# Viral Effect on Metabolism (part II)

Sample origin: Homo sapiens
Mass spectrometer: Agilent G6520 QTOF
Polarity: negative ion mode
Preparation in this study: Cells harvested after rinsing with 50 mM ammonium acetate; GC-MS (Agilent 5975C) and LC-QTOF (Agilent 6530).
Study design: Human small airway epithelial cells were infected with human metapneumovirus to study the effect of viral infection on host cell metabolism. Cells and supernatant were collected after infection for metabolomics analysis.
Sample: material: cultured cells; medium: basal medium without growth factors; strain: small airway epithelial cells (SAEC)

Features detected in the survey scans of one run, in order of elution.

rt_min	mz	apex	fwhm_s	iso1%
26.00	271.079	7.9e2	23	-
26.03	176.978	1.1e3	24	-
26.03	473.283	1.1e3	10	-
26.03	475.300	8.2e2	31	-
26.05	780.028	1.1e3	244	-
26.05	609.351	1.0e3	13	-
26.07	430.833	1.0e3	50	-
26.07	297.024	9.1e2	8	-
26.07	112.986	7.6e2	24	-
26.08	270.935	1.1e3	17	-
26.08	475.296	9.4e2	6	-
26.08	365.244	8.4e2	14	-
26.10	195.034	1.1e3	42	-
26.10	461.293	8.8e2	19	-
26.10	494.937	8.4e2	30	-
26.10	216.918	7.9e2	16	-
26.12	287.911	8.9e2	12	-
26.13	276.930	8.5e2	5	-
26.13	195.939	8.2e2	80	-
26.13	441.867	7.8e2	9	-
26.13	204.911	7.5e2	14	-
26.15	518.848	1.6e3	34	-
26.17	165.135	1.1e3	17	-
26.17	255.024	9.8e2	23	-
26.18	98.952	1.6e3	106	-
26.18	198.957	1.2e3	12	-
26.18	354.855	1.1e3	88	-
26.18	441.871	8.1e2	35	-
26.18	417.268	7.6e2	8	-
26.20	391.250	8.7e2	15	-
26.20	599.376	7.8e2	107	-
26.28	254.908	1.0e3	10	-
26.28	216.919	8.4e2	11	-
26.28	167.025	7.8e2	37	-
26.30	196.931	9.3e2	9	-
26.32	605.997	9.9e2	144	-
26.32	476.330	9.0e2	16	-
26.32	175.957	8.1e2	9	-
26.33	984.003	1.0e3	13	-
26.35	286.050	8.4e2	20	-
26.35	379.906	8.1e2	78	-
26.37	254.905	1.2e3	14	-
26.37	439.874	1.2e3	137	-
26.37	205.054	1.0e3	43	-
26.37	361.190	7.5e2	19	-
26.40	271.080	9.1e2	18	-
26.40	339.035	8.8e2	12	-
26.40	390.962	8.1e2	18	-
26.40	519.848	7.9e2	34	-
26.42	318.890	1.2e3	13	-
26.42	115.076	8.2e2	21	-
26.43	256.238	1.6e3	15	-
26.43	297.026	1.1e3	14	-
26.43	500.836	9.6e2	29	-
26.45	374.851	8.0e2	44	57
26.47	198.957	1.3e3	10	-
26.47	263.039	1.2e3	37	-
26.47	254.957	8.0e2	14	-
26.48	380.903	1.5e3	100	-
26.48	312.902	1.3e3	54	-
26.48	195.032	1.3e3	8	-
26.48	417.270	8.6e2	11	-
26.48	287.222	8.3e2	8	-
26.50	364.889	1.5e3	98	-
26.50	255.022	1.0e3	5	-
26.50	167.023	9.5e2	11	-
26.52	327.012	8.1e2	25	-
26.53	216.917	8.9e2	15	-
26.55	781.469	9.9e2	30	-
26.57	783.441	1.2e3	38	61
26.57	94.981	8.8e2	73	-
26.57	571.243	7.9e2	12	-
26.57	272.935	7.8e2	25	-
26.57	430.256	7.7e2	8	-
26.58	330.997	1.5e3	113	-
26.58	254.907	1.4e3	21	-
26.58	286.046	1.1e3	11	-
26.58	272.883	8.9e2	65	-
26.60	345.013	1.4e3	73	-
26.60	566.308	1.0e3	15	-
26.62	929.544	9.4e2	15	-
26.62	297.027	8.1e2	5	-
26.63	260.919	1.5e3	42	-
26.63	389.266	8.2e2	11	-
26.65	227.203	8.8e2	17	-
26.67	176.934	1.3e3	9	-
26.67	116.998	1.1e3	82	-
26.68	261.129	1.0e3	11	-
26.68	627.359	9.2e2	11	-
26.70	564.339	7.8e2	8	-
26.72	137.936	1.7e3	82	-
26.72	502.344	9.5e2	14	-
26.72	908.053	8.2e2	109	-
26.73	757.425	1.6e3	35	-
26.73	775.432	1.2e3	43	58
26.73	291.214	1.0e3	31	-
26.73	504.326	7.5e2	8	-
26.75	418.253	1.7e3	94	-
26.75	460.307	1.6e3	29	-
26.77	297.030	1.1e3	28	-
26.77	626.378	8.3e2	23	-
26.77	423.092	8.0e2	9	-
26.77	440.876	7.9e2	6	-
26.78	625.395	1.6e3	34	-
26.78	287.044	9.3e2	16	-
26.78	759.393	8.5e2	22	-
26.78	780.024	8.4e2	21	-
26.78	359.202	7.9e2	27	-
26.80	436.282	1.6e3	47	-
26.80	564.344	1.1e3	63	-
26.80	485.273	1.0e3	9	-
26.80	517.276	8.7e2	12	-
26.80	319.264	8.1e2	31	-
26.82	347.212	1.7e3	56	-
26.82	301.235	1.4e3	33	-
26.82	406.247	1.4e3	33	-
26.82	232.178	1.4e3	33	-
26.82	495.286	1.3e3	23	-
26.82	627.360	1.1e3	16	-
26.82	429.267	9.0e2	13	-
26.82	424.275	7.6e2	27	-
26.83	490.305	1.4e3	21	-
26.83	278.152	1.3e3	16	-
26.83	392.242	1.3e3	44	-
26.83	515.283	1.1e3	19	-
26.83	665.337	9.6e2	24	-
26.83	533.265	9.2e2	12	-
26.83	438.960	8.0e2	6	-
26.83	549.291	7.9e2	16	-
26.83	288.909	7.7e2	17	-
26.85	617.360	1.0e3	22	-
26.85	430.253	1.0e3	27	-
26.85	198.954	1.0e3	43	-
26.85	297.242	9.2e2	7	-
26.85	603.353	8.4e2	9	-
26.85	505.281	8.0e2	16	-
26.85	633.390	8.0e2	24	-
26.87	566.315	1.4e3	46	-
26.87	457.285	1.3e3	32	-
26.87	451.310	1.3e3	27	-
26.87	287.222	1.2e3	23	-
26.87	155.061	1.1e3	50	-
26.87	603.345	1.0e3	40	-
26.87	220.064	1.0e3	25	-
26.87	268.155	9.6e2	23	-
26.87	637.361	9.0e2	13	-
26.87	503.302	8.3e2	13	-
26.87	303.215	8.2e2	22	-
26.87	699.418	8.0e2	6	-
26.88	624.404	1.8e3	47	-
26.88	404.233	1.5e3	42	-
26.88	254.023	1.5e3	42	-
26.88	601.347	1.4e3	35	-
26.88	462.289	1.3e3	11	-
26.88	517.287	9.3e2	8	-
26.88	516.295	9.3e2	20	-
26.88	443.279	8.4e2	16	-
26.88	365.112	8.0e2	20	-
26.88	441.282	7.6e2	17	-
26.88	331.991	7.5e2	22	-
26.90	192.070	1.7e3	98	-
26.90	497.283	1.7e3	25	-
26.90	499.279	1.5e3	29	-
26.90	291.104	1.4e3	21	-
26.90	176.929	1.3e3	12	-
26.90	117.000	1.2e3	78	-
26.90	431.274	1.2e3	34	-
26.90	584.332	1.2e3	19	-
26.90	600.374	1.1e3	37	-
26.90	389.271	1.1e3	17	-
26.90	652.380	9.9e2	21	-
26.90	571.238	8.7e2	34	-
26.90	488.964	7.6e2	9	-
26.92	199.170	1.4e3	39	-
26.92	773.467	1.0e3	43	-
26.92	621.356	1.0e3	10	-
26.92	235.110	9.8e2	66	-
26.92	321.197	8.7e2	37	-
26.92	369.102	8.6e2	55	-
26.93	271.080	1.5e3	82	-
26.93	663.349	1.2e3	27	-
26.93	225.011	1.2e3	10	-
26.93	420.267	1.2e3	14	-
26.93	279.234	9.4e2	11	-
26.93	637.354	9.2e2	6	-
26.93	649.350	8.4e2	18	-
26.93	356.990	7.6e2	4	-
26.93	538.955	7.6e2	6	-
26.95	530.967	1.6e3	9	-
26.95	462.297	1.3e3	21	-
26.95	194.980	1.3e3	19	-
26.95	492.326	1.2e3	35	-
26.95	415.274	1.2e3	8	-
26.95	513.286	1.2e3	13	-
26.95	224.165	1.1e3	58	-
26.95	263.043	1.0e3	9	-
26.95	511.293	9.4e2	12	-
26.95	756.458	9.0e2	46	-
26.95	493.317	8.2e2	16	-
26.95	540.307	7.9e2	33	-
26.95	276.052	7.9e2	14	-
26.95	556.327	7.8e2	17	-
26.95	375.183	7.6e2	19	-
26.97	351.096	1.6e3	153	-
26.97	538.326	1.3e3	52	-
26.97	580.963	1.3e3	11	-
26.97	471.269	1.2e3	16	-
26.97	207.200	1.1e3	9	-
26.97	278.155	1.1e3	20	-
26.97	663.340	1.0e3	11	-
26.97	425.282	9.2e2	34	-
26.97	647.355	8.3e2	35	-
26.98	445.289	1.6e3	23	-
26.98	262.076	1.2e3	33	-
26.98	491.297	1.2e3	9	-
26.98	307.008	9.1e2	5	-
27.00	132.997	1.6e3	102	-
27.00	1177.240	1.5e3	6	-
27.00	464.296	1.3e3	19	-
27.00	465.283	1.2e3	21	-
27.00	593.339	1.1e3	31	-
27.00	176.931	1.1e3	48	-
27.00	691.973	1.0e3	18	-
27.00	287.047	9.4e2	29	-
27.00	611.339	9.0e2	11	-
27.00	405.230	8.8e2	15	-
27.00	699.427	8.5e2	16	-
27.00	347.010	8.4e2	20	-
27.00	350.110	8.4e2	22	-
27.00	455.275	8.2e2	12	-
27.00	401.284	8.0e2	11	-
27.00	502.325	7.8e2	10	-
27.00	1015.973	7.6e2	12	-
27.02	241.217	1.7e3	59	-
27.02	286.049	1.5e3	64	-
27.02	437.270	1.3e3	19	-
27.02	563.356	1.2e3	33	-
27.02	255.021	1.1e3	26	-
27.02	114.926	1.1e3	32	-
27.02	621.351	9.9e2	24	-
27.02	514.296	9.3e2	36	-
27.02	488.297	9.2e2	11	-
27.02	377.182	8.8e2	10	-
27.02	623.349	8.0e2	11	-
27.02	286.100	8.0e2	6	-
27.02	254.139	7.5e2	34	-
27.03	417.270	1.7e3	70	-
27.03	318.148	1.6e3	32	-
27.03	293.176	1.6e3	26	-
27.03	635.355	1.3e3	6	-
27.03	294.888	1.1e3	25	-
27.03	623.361	7.9e2	13	-
27.05	311.171	1.7e3	31	-
27.05	262.078	1.3e3	6	-
27.05	274.879	1.3e3	16	-
27.05	196.904	1.1e3	5	-
27.05	311.294	9.5e2	8	-
27.05	191.023	7.7e2	5	-
27.05	112.986	7.5e2	37	-
27.07	311.167	1.7e3	16	-
27.07	445.285	1.5e3	21	-
27.07	423.279	1.4e3	7	-
27.08	269.246	9.7e2	22	-
27.08	294.893	8.1e2	7	-
27.08	665.341	7.9e2	5	-
27.10	339.033	1.7e3	37	-
27.10	409.278	1.6e3	18	-
27.10	261.128	1.4e3	51	-
27.10	291.101	1.4e3	57	-
27.10	611.346	8.2e2	17	-
27.10	501.271	7.6e2	17	-
27.12	361.191	1.2e3	66	-
27.12	635.368	1.1e3	11	-
27.12	491.280	8.3e2	7	-
27.12	636.368	7.7e2	6	-
27.13	307.010	1.2e3	16	-
27.13	383.119	1.0e3	32	-
27.15	293.892	1.0e3	24	-
27.15	263.104	1.0e3	26	-
27.15	429.265	8.2e2	17	-
27.15	388.137	7.7e2	11	-
27.17	345.088	1.4e3	38	-
27.17	157.031	9.6e2	48	-
27.17	178.984	9.3e2	28	-
27.18	423.276	1.4e3	11	-
27.18	173.078	1.2e3	61	-
27.18	420.258	1.1e3	6	-
27.18	436.274	9.7e2	9	-
27.18	637.356	8.5e2	24	-
27.20	171.135	1.6e3	7	-
27.20	293.176	1.4e3	13	-
27.20	406.246	1.2e3	27	-
27.20	365.109	1.2e3	38	-
27.20	446.275	1.2e3	24	-
27.20	377.190	8.0e2	31	-
27.22	134.973	9.5e2	55	-
27.22	274.883	9.3e2	16	-
27.22	288.912	9.1e2	11	-
27.22	270.885	8.3e2	15	-
27.22	623.362	7.6e2	28	-
27.23	180.994	1.4e3	55	-
27.23	460.304	1.2e3	20	-
27.23	477.322	1.1e3	9	-
27.23	196.907	1.1e3	10	-
27.23	650.424	8.4e2	19	-
27.23	617.352	8.2e2	13	-
27.25	462.281	9.5e2	36	-
27.25	457.290	8.3e2	36	-
27.25	250.146	8.2e2	29	-
27.25	250.029	7.5e2	6	-
27.27	334.145	1.1e3	66	-
27.27	234.046	8.0e2	9	-
27.28	635.361	1.0e3	36	52
27.28	423.090	9.3e2	24	-
27.28	215.036	9.0e2	27	-
27.30	278.152	1.0e3	6	-
27.30	497.278	9.2e2	17	-
27.32	220.065	1.3e3	128	-
27.32	207.199	1.1e3	20	-
27.32	474.277	9.7e2	29	-
27.32	217.100	9.2e2	19	-
27.32	464.294	8.7e2	20	-
27.32	429.259	8.0e2	12	-
27.32	431.274	7.6e2	10	-
27.33	145.031	8.0e2	12	-
27.33	224.168	7.8e2	7	-
27.35	429.265	1.0e3	8	-
27.35	548.289	7.7e2	16	-
27.37	262.075	1.1e3	59	-
27.38	288.913	1.2e3	7	-
27.38	274.881	1.1e3	40	-
27.38	420.261	1.0e3	8	-
27.38	316.064	8.1e2	73	-
27.40	263.041	1.3e3	18	-
27.40	352.857	8.7e2	37	-
27.40	259.920	7.8e2	40	-
27.42	210.925	1.5e3	11	-
27.42	194.976	8.7e2	7	-
27.42	287.219	7.9e2	16	-
27.42	116.928	7.8e2	24	-
27.42	370.868	7.7e2	32	-
27.43	489.286	1.1e3	15	-
27.43	423.098	7.6e2	15	-
27.43	270.881	7.6e2	17	-
27.45	196.904	9.8e2	70	-
27.47	624.399	9.3e2	30	-
27.47	490.308	8.7e2	23	-
27.47	168.970	7.6e2	13	-
27.48	366.052	9.1e2	30	-
27.48	269.245	8.8e2	21	-
27.48	255.022	8.7e2	9	-
27.50	430.252	8.4e2	19	-
27.52	263.038	1.3e3	10	-
27.52	347.207	1.1e3	18	-
27.52	415.266	7.9e2	8	-
27.52	306.156	7.5e2	17	-
27.53	418.249	1.2e3	8	-
27.53	487.286	9.4e2	17	-
27.55	248.051	8.3e2	16	-
27.55	350.110	8.2e2	71	-
27.57	313.987	8.8e2	13	-
27.58	624.404	9.4e2	10	-
27.58	178.984	8.2e2	34	-
27.58	116.073	7.8e2	67	-
27.60	345.001	1.6e3	32	-
27.60	195.034	1.3e3	81	-
27.60	480.969	1.1e3	15	-
27.60	445.286	1.0e3	13	-
27.60	194.980	9.6e2	8	-
27.60	257.925	9.0e2	20	-
27.62	180.992	1.3e3	6	-
27.62	337.236	1.2e3	15	-
27.62	420.252	8.7e2	8	-
27.62	225.077	8.3e2	9	-
27.62	477.321	8.2e2	14	-
27.63	268.155	1.5e3	60	-
27.63	583.340	1.3e3	24	-
27.65	286.045	7.7e2	11	-
27.67	345.091	1.3e3	8	-
27.67	318.147	1.1e3	34	-
27.67	263.105	9.1e2	26	-
27.67	564.347	7.9e2	13	-
27.70	365.110	9.2e2	36	-
27.70	276.049	8.3e2	27	-
27.72	475.301	1.4e3	32	-
27.72	347.212	1.1e3	10	-
27.73	293.177	1.1e3	51	-
27.73	286.102	1.1e3	12	-
27.73	430.247	7.7e2	24	-
27.75	255.025	1.1e3	26	-
27.75	420.259	9.1e2	8	-
27.75	383.118	8.4e2	47	-
27.75	335.898	7.6e2	9	-
27.77	344.994	1.2e3	9	-
27.77	211.063	1.0e3	19	-
27.77	293.891	1.0e3	68	-
27.77	460.309	9.2e2	20	-
27.78	318.146	8.8e2	5	-
27.80	352.037	1.7e3	36	-
27.80	263.041	1.6e3	21	-
